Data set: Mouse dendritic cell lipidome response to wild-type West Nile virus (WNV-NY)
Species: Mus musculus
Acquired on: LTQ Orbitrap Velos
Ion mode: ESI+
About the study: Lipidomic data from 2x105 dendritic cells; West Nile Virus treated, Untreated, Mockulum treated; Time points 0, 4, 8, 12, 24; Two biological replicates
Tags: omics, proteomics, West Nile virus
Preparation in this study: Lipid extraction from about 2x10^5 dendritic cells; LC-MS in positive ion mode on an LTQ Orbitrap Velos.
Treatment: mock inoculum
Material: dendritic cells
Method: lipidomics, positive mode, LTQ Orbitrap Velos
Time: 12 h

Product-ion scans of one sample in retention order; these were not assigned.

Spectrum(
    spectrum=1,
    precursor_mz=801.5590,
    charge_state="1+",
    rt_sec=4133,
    mass_to_charge=[219.1255,784.5703,783.9147,184.0105,728.4510,607.7283,203.1490,783.0085,560.1631,660.7355,219.8399,195.0194,503.7398,766.2174],
    RelativeIntensity=[1000,242,177,171,117,91,85,48,40,39,28,22,21,20]
)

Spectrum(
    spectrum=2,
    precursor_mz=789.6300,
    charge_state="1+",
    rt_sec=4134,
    mass_to_charge=[184.0110,185.0210,194.9667,595.7042,771.7959,648.7467],
    RelativeIntensity=[1000,120,61,49,48,30]
)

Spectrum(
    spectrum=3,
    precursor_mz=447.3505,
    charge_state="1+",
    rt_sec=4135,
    mass_to_charge=[289.1015,141.0906,307.1538,85.1011,99.0695,148.9692],
    RelativeIntensity=[1000,699,351,253,180,61]
)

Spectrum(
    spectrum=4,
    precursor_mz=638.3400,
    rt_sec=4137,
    mass_to_charge=[582.2504,526.1865,581.2468,525.1852,311.2968,283.2648,393.0894,394.0920],
    RelativeIntensity=[1000,182,139,50,46,44,40,22]
)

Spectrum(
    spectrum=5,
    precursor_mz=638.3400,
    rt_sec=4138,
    mass_to_charge=[582.2684,581.2593,621.4100,620.8082,593.5938,583.2582,311.3110,526.2241,619.5714],
    RelativeIntensity=[1000,171,162,131,113,46,38,31,27]
)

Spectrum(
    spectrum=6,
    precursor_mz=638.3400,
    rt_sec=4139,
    mass_to_charge=[582.2502,621.5455,581.1857,620.8439,593.5914,619.6151,526.2405,583.2290,311.2829,283.2966],
    RelativeIntensity=[1000,167,158,89,83,44,37,32,30,23]
)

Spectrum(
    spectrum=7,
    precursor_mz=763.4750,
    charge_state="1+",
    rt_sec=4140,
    mass_to_charge=[184.0033,407.4625,185.0722,389.3988,745.6472,746.5564,322.0516,747.5732,507.4175,744.7158,506.3255,508.2306,703.6528,691.7091,283.1322,622.5013,479.5433,432.2090,580.4316,395.4478,639.7391,553.4606,311.3812],
    RelativeIntensity=[1000,296,173,151,95,90,88,66,62,48,45,42,39,36,34,33,32,28,27,26,25,24,20]
)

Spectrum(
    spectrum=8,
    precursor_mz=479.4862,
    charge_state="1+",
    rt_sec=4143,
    mass_to_charge=[425.5034,405.4498,387.4170,407.4481,389.4716],
    RelativeIntensity=[1000,177,48,43,31]
)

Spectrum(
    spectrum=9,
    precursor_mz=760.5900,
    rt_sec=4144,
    mass_to_charge=[184.0351,505.1487,281.0752,195.1137,503.1539,283.1697,742.6870,431.1416,619.6807,282.0365,504.1769,743.6462,429.2200,566.7723,430.1919,506.1649],
    RelativeIntensity=[1000,135,120,90,75,64,63,63,59,57,44,37,35,34,31,22]
)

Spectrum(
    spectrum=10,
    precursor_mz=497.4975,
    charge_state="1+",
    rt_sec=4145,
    mass_to_charge=[479.5342,425.4354,480.5638],
    RelativeIntensity=[1000,148,74]
)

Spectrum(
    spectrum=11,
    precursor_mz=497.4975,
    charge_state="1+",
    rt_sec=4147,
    mass_to_charge=[479.5544,425.5019,480.4854],
    RelativeIntensity=[1000,186,51]
)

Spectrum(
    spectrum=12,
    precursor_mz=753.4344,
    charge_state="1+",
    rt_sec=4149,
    mass_to_charge=[379.3514,361.4175,736.4110,339.9523,735.6455],
    RelativeIntensity=[1000,343,333,263,136]
)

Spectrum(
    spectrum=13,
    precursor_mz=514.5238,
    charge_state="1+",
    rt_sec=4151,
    mass_to_charge=[497.4037,496.5387,454.2329,506.1145,442.2981,451.3711,319.3567,177.1835,354.3249,461.8600,486.7064,498.2992,437.3514,328.2373,351.2369,473.5708,482.5067,339.8217,456.2011,289.2780,325.2451,431.4137,238.1401,291.2847,429.5111,279.1255,353.2535,421.3309],
    RelativeIntensity=[1000,614,128,106,105,104,104,100,93,84,80,74,69,65,64,64,62,60,60,59,49,48,45,45,45,43,43,42]
)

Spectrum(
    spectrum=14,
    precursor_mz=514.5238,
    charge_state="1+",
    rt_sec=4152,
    mass_to_charge=[497.3497,496.4220,498.2514,459.4026,437.4031,245.1813,505.8579,469.5027,388.3560,371.4353,478.5716,329.1282,480.2838,440.3376,421.3446,417.4291,455.5396,451.5158,227.1890,241.1944,399.1772,306.0916,456.3653,472.4923,410.6996,279.1111,194.9927,450.0300],
    RelativeIntensity=[1000,754,177,172,156,142,138,128,117,115,113,109,104,102,97,96,96,92,86,82,79,79,74,71,71,71,70,70]
)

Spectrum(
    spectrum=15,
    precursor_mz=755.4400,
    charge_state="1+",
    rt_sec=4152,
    mass_to_charge=[379.3939,738.2572,381.3759,380.3876,363.3796,361.4326,342.0339,340.0762,341.0631,736.9100,695.4833,614.6215,396.4622,382.0382,738.9934,481.5209,279.2912,258.9791],
    RelativeIntensity=[1000,945,685,530,326,324,184,138,104,103,39,34,27,26,23,23,21,20]
)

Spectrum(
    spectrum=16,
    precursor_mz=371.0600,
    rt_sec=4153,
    mass_to_charge=[195.0376,329.0096,116.9689,310.9991,371.0570,268.9518,353.0465,159.0162,192.8990,161.0319,118.9846],
    RelativeIntensity=[1000,141,129,103,84,81,50,33,23,22,21]
)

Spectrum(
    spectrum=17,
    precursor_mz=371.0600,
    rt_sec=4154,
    mass_to_charge=[328.9818,194.9683,353.0107,294.9330,311.0354,355.0523,259.2143,268.9342,203.0649,286.9976,128.9269],
    RelativeIntensity=[1000,244,204,127,81,57,56,40,28,22,20]
)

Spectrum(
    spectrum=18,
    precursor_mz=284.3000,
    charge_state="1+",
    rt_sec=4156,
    mass_to_charge=[267.2476,249.2291,266.2292,158.1956,256.2768,248.2717,247.3084,228.2810,199.1577,223.0851,154.1791,143.1436,129.0515,242.1279,172.1568,150.1524,170.1497,171.1348,157.1196,177.0616,196.1725,115.1412,130.1539],
    RelativeIntensity=[1000,572,364,180,142,106,95,50,39,36,32,30,29,28,28,27,25,25,22,22,22,20,20]
)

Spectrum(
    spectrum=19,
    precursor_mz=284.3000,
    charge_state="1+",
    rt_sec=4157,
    mass_to_charge=[267.2732,249.2724,158.1594,266.2843,247.2644,164.1768,185.1196,88.0967,166.2036,200.2548,230.2893,242.2672,170.1854,172.2196],
    RelativeIntensity=[1000,408,193,190,108,34,33,31,28,27,22,22,21,20]
)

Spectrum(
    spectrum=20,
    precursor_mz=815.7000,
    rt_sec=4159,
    mass_to_charge=[184.0243,185.0025,797.7799,186.0219,796.8344,621.7914,195.0455,780.6158,630.6356,674.5903],
    RelativeIntensity=[1000,229,227,70,64,61,57,24,23,22]
)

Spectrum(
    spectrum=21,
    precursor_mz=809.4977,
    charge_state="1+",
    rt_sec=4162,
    mass_to_charge=[435.4218,417.4506,750.5878,792.5908,340.0442,791.7991,183.9851,749.5472,790.9104,628.5796,449.4338,410.4529,448.5479,521.5597,353.3568,395.3650,522.5946,409.4324,381.3828,550.5518,396.4240,452.4718,629.6888,264.2912,283.2433,479.4893,508.5912,538.6041],
    RelativeIntensity=[1000,496,339,276,189,146,124,103,73,66,65,56,56,50,49,47,44,44,42,41,34,33,32,30,30,30,28,27]
)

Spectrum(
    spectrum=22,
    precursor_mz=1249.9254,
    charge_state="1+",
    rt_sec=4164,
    mass_to_charge=[982.6752,1107.6217,1232.1063,702.4753,1213.9816,1043.5120,957.8621,791.6111,658.1020,787.8361,958.8544,981.9631,865.4714,996.6595,1058.0858,1176.2643,994.0524,703.2469],
    RelativeIntensity=[1000,875,748,425,421,415,344,343,297,276,273,247,246,243,231,198,185,125]
)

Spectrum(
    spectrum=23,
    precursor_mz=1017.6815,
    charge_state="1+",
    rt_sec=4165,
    mass_to_charge=[1000.0167,999.3547,732.6058,712.5562,423.4240,944.1611,709.0175,493.7037,989.6204,957.9827,961.4545,592.5618,981.9204,987.8942,941.7686,939.9420,927.9620,639.4222,787.7789,640.2618,1000.6857,532.7048,962.1931,692.6804,538.4917,957.0295,437.6866,270.2006],
    RelativeIntensity=[1000,303,295,293,244,230,223,200,199,193,178,178,165,152,149,138,137,136,135,128,126,120,120,114,111,111,108,102]
)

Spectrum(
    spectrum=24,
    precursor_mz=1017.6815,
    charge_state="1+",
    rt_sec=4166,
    mass_to_charge=[999.4523,843.7473,1001.0243,971.9587,437.4454,982.0381,842.7152,1000.2190,943.9778,946.8002,685.4277,777.6909,606.8444,945.9775,521.8863,799.0260,933.0289,467.3693,753.6755,905.7188,983.9722,829.8748,679.5015,709.9982,818.3547,697.3348,960.8384,639.2650],
    RelativeIntensity=[1000,475,442,347,337,337,337,329,326,313,305,295,295,290,282,273,242,239,232,225,225,208,192,174,174,171,167,164]
)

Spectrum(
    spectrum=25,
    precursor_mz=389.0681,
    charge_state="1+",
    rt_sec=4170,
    mass_to_charge=[371.0634,372.2270,333.2715,194.9492,109.1149,347.4174,281.2552,299.1912,330.3544,165.1086,209.0975,111.1214,343.3578,243.1830,233.1579,245.1888,270.2715,357.1965,204.8986,231.1767,307.1944,360.1976],
    RelativeIntensity=[1000,177,106,76,63,63,57,48,45,39,39,38,38,38,36,34,33,32,24,23,23,20]
)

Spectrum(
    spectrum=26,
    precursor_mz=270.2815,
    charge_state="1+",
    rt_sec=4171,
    mass_to_charge=[158.1942,252.1742,210.1102,253.2447,234.2257,241.1993,225.1455,212.1571,238.1443,163.1353,186.2280,126.1441,195.0894,173.2037,153.1671,178.1780],
    RelativeIntensity=[1000,351,90,81,77,51,46,36,34,23,23,22,22,21,21,21]
)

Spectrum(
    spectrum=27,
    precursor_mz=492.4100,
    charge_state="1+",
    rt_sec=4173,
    mass_to_charge=[228.2333,95.0865,393.7112,141.0907,116.9547,282.2858,361.8437,341.1769,189.1234,154.0532,165.0050,229.9293,376.0710,184.8038,333.4072],
    RelativeIntensity=[1000,560,361,355,337,335,320,318,314,313,305,300,297,289,284]
)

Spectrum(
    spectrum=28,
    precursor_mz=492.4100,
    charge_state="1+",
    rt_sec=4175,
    mass_to_charge=[447.3623,474.5024,475.4309],
    RelativeIntensity=[1000,55,28]
)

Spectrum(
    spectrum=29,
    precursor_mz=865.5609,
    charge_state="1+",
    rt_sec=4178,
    mass_to_charge=[491.4602,473.4833,339.9794,847.9375,848.6581,361.4094],
    RelativeIntensity=[1000,680,135,70,64,20]
)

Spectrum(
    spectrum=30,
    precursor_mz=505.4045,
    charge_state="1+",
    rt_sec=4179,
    mass_to_charge=[488.3187,487.4617,415.4241,123.0281,137.1636,447.5076,431.5106,205.2120,497.2969,253.0420,449.3524,478.2680,489.4481,369.1945,445.5077,207.1876,435.4518,193.1332,477.0541,151.1102,227.2266,446.4012,223.1185,451.4944,376.3797,459.4628,389.3368,319.2800],
    RelativeIntensity=[1000,855,105,92,90,90,89,77,65,63,62,62,60,56,50,50,49,49,48,48,48,48,47,42,42,42,41,38]
)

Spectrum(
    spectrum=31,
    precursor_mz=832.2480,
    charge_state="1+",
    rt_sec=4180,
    mass_to_charge=[355.0727,299.0641,149.0460,221.0861,359.0311,239.0969,285.0121,281.0535,415.0401,225.0446,167.0568,341.0207,344.9792,400.9875,418.9982,429.0919,184.0749,326.9685,267.0012,373.0832,489.0601,295.1052,475.0076],
    RelativeIntensity=[1000,569,397,396,321,305,278,274,256,228,146,129,107,98,75,73,49,27,27,25,23,21,21]
)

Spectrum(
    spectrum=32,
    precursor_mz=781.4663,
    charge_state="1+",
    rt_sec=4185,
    mass_to_charge=[407.4073,389.3982,764.2115,339.9761,640.6851,746.4856,763.0278,721.4344],
    RelativeIntensity=[1000,404,343,164,46,30,30,26]
)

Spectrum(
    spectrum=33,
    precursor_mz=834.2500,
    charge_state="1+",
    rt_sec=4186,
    mass_to_charge=[355.0725,299.0639,357.0705,149.0460,221.0859,356.0733,239.0967,225.0446,359.0312,281.0534,285.0121,301.0612,300.0645,167.0567,361.0288,417.0383,184.0746,415.0400,360.0316,287.0090,344.9786,283.0498,341.0211,416.0394,222.0868,240.0972,223.0825,282.0541],
    RelativeIntensity=[1000,663,636,634,550,433,411,351,328,305,302,262,246,237,210,204,200,194,173,154,132,126,124,123,115,108,103,98]
)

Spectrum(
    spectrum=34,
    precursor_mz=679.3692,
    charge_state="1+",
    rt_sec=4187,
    mass_to_charge=[661.6425,662.5333,660.8527,227.1460,621.7228,461.2469,423.3120,607.6124,567.3267,167.1499,413.3942,605.5422,283.2413,636.2838,615.3734,550.6178,577.6202,409.4688,642.7051,629.7275,211.1599,481.7392,471.3926,553.4821,457.3463,545.5321,172.9922,623.7208],
    RelativeIntensity=[1000,747,318,185,169,165,149,127,124,124,122,115,114,103,99,96,91,84,83,76,76,75,71,70,65,64,63,63]
)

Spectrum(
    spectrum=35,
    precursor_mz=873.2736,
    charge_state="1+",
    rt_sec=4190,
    mass_to_charge=[184.0750,309.2825,675.4534,241.0907,160.0836,175.8911,355.3062,174.0923,349.4190,227.2681,367.8015,399.9320,270.0151,158.9655,165.9315],
    RelativeIntensity=[1000,231,140,135,135,133,126,120,119,117,116,116,111,109,100]
)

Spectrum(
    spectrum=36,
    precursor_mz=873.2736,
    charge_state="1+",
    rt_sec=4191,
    mass_to_charge=[854.9015,855.8590,856.8665,601.7607,814.0955,795.8094,782.5930,577.5903,813.2432,673.6079,830.9135,573.6447,785.8290,493.3593,455.4729,369.2619,481.4278,829.0596,783.6523,576.0710,829.9937,564.4989,490.4685,607.5570,589.9442,689.8234,590.6796,587.5322],
    RelativeIntensity=[1000,893,396,355,349,342,316,221,213,195,177,176,152,152,148,144,143,142,138,135,135,126,122,117,115,106,106,104]
)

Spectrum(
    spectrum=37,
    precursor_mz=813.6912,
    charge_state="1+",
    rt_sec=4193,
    mass_to_charge=[184.0226,796.7645,185.0184,795.8722,779.6471],
    RelativeIntensity=[1000,219,130,34,27]
)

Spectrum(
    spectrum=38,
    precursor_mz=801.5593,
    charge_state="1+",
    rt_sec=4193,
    mass_to_charge=[184.0746,185.0784,219.1757,195.0377],
    RelativeIntensity=[1000,88,51,21]
)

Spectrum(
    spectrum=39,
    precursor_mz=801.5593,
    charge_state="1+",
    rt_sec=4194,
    mass_to_charge=[219.0944,784.3093,184.0083,728.4994,203.2080,782.9032,560.2007,727.7448,219.8240,504.3447,184.9633],
    RelativeIntensity=[1000,369,143,66,62,38,34,32,32,22,22]
)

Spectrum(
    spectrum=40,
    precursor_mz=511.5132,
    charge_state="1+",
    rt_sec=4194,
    mass_to_charge=[97.1018,455.1343,223.0545,111.1179,224.0572,493.4818,399.0656,161.1279,265.1920,325.0483,209.1292,191.9389],
    RelativeIntensity=[1000,682,461,455,413,382,365,339,303,299,291,289]
)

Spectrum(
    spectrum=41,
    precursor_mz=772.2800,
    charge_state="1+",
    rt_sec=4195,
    mass_to_charge=[184.0746,221.0859,225.0444,239.0966,149.0459,299.0637,295.1053,281.0531,167.0565,369.1249,355.0722,313.1156],
    RelativeIntensity=[1000,460,414,351,279,275,162,147,109,73,67,38]
)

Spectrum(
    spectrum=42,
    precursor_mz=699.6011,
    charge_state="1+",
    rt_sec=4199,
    mass_to_charge=[429.2870,681.5912,357.2396,375.2384,269.2364,682.4481,447.4087,385.3921],
    RelativeIntensity=[1000,570,502,150,69,52,35,23]
)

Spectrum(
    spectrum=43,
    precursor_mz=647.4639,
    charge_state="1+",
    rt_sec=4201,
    mass_to_charge=[647.4597,441.2828,591.4268,385.2490,442.2360,347.1826,592.3976,629.6486,535.3730],
    RelativeIntensity=[1000,485,154,58,40,32,15,14,12]
)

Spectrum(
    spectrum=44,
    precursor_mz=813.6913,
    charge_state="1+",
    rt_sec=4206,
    mass_to_charge=[184.0244,795.7281],
    RelativeIntensity=[1000,219]
)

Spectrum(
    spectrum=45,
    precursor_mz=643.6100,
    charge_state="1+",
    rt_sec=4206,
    mass_to_charge=[643.6171,585.5059,95.0864,195.0384,625.3499,247.8571,448.8908,420.1678,548.2006,553.2289,433.0688,133.8314],
    RelativeIntensity=[1000,51,49,41,33,32,31,29,29,28,27,26]
)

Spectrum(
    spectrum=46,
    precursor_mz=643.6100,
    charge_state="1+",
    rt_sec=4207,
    mass_to_charge=[608.5312,625.6979,341.3982,342.3285,626.5661,585.5367,635.0275,627.5995,571.7412,454.7198,391.3733,429.0815,538.6774,390.2324,589.4742,573.5134,331.3633,531.5683,616.6833,609.4849,601.6007,551.5009,624.8828,195.0551,458.8084,544.1645,370.7918,151.0700],
    RelativeIntensity=[1000,717,652,632,569,162,88,85,76,66,65,61,60,59,58,58,58,58,55,54,53,50,49,48,47,47,47,46]
)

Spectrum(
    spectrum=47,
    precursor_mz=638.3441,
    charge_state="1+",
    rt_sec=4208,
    mass_to_charge=[582.2504,526.1875,581.2465,393.0897,525.1834,394.0930,620.6382,311.2963,337.0267,283.2648,470.1226,338.0304],
    RelativeIntensity=[1000,254,147,100,82,66,46,40,39,35,23,20]
)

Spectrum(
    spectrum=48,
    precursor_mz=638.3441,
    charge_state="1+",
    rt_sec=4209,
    mass_to_charge=[582.2571,621.3452,581.1678,620.6840,583.2975,619.7447,311.3322,526.1952],
    RelativeIntensity=[1000,211,134,101,45,29,22,21]
)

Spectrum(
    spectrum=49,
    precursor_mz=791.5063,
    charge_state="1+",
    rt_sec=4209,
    mass_to_charge=[184.0747,185.0782,322.0171,95.0863,186.0791,97.1020,109.1019,123.1177],
    RelativeIntensity=[1000,143,52,45,36,28,24,20]
)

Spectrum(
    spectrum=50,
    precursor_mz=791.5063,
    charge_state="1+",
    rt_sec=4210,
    mass_to_charge=[435.4804,417.5114,761.5078,183.9976,774.4358,322.0517,773.6252,606.7042,772.7072,535.5403,664.5995,185.0295,650.6108,605.6085,597.4847,719.7183,700.8126,733.3503,395.4263,186.0719],
    RelativeIntensity=[1000,414,392,252,212,159,141,94,56,40,38,36,32,31,30,29,28,23,21,21]
)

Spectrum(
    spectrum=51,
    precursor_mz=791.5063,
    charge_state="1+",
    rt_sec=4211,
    mass_to_charge=[435.4514,417.4126,761.5887,184.1245,774.5920,773.6364,321.9363,606.7123,185.0196,782.7253,451.5453,664.5544,732.2778,772.4462,535.5784,507.5652,748.5171,733.6538,735.4019,638.6888,597.4662,605.6962,697.2834,548.5151,367.3998,718.9851,650.6532,684.5093],
    RelativeIntensity=[1000,612,451,364,258,226,212,141,77,64,61,56,54,53,50,43,36,32,31,30,30,30,28,27,25,24,24,23]
)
